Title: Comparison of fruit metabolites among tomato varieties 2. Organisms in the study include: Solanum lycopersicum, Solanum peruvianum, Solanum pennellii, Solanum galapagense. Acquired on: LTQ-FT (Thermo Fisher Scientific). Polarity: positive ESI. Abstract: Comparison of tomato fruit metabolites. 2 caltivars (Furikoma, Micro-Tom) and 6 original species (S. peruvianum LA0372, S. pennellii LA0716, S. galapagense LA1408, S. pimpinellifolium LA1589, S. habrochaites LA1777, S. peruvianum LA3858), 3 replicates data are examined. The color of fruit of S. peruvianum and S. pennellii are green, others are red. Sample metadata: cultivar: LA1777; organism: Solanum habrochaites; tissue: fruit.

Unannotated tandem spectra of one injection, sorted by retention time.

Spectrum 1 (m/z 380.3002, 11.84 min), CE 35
DOMINANT (above 25% of base peak): [311.922]
INTERMEDIATE (5-25%): [249.082]

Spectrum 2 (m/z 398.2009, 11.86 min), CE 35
DOMINANT (above 25% of base peak): [132.070 388.726]
INTERMEDIATE (5-25%): [236.270 251.095 272.739 301.311 324.365 366.331 375.397 379.805]
MINOR (below 5%): [148.158 370.284 381.462]

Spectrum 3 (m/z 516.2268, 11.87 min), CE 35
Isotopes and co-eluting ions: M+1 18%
DOMINANT (above 25% of base peak): [205.138]
INTERMEDIATE (5-25%): [336.181 353.982]

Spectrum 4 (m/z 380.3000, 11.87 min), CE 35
DOMINANT (above 25% of base peak): [311.893]
INTERMEDIATE (5-25%): [249.181]

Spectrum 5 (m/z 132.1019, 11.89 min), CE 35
DOMINANT (above 25% of base peak): [86.094]

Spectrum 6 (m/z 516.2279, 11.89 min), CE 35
DOMINANT (above 25% of base peak): [205.018 353.897]
INTERMEDIATE (5-25%): [187.068 222.969 294.042 336.260 498.247]

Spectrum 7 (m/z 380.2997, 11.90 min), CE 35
DOMINANT (above 25% of base peak): [311.915]
INTERMEDIATE (5-25%): [249.211]

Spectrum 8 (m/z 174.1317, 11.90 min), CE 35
DOMINANT (above 25% of base peak): [156.080]
INTERMEDIATE (5-25%): [128.095 132.084 139.168 146.108 150.826 153.007]

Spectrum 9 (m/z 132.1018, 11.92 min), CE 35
DOMINANT (above 25% of base peak): [86.099]

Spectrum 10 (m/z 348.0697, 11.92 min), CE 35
DOMINANT (above 25% of base peak): [136.133]
INTERMEDIATE (5-25%): [119.021 330.160]

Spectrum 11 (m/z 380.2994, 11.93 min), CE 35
DOMINANT (above 25% of base peak): [311.959]
INTERMEDIATE (5-25%): [249.157]

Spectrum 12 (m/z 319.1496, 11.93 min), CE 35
DOMINANT (above 25% of base peak): [132.111]
INTERMEDIATE (5-25%): [301.157]
MINOR (below 5%): [188.124]
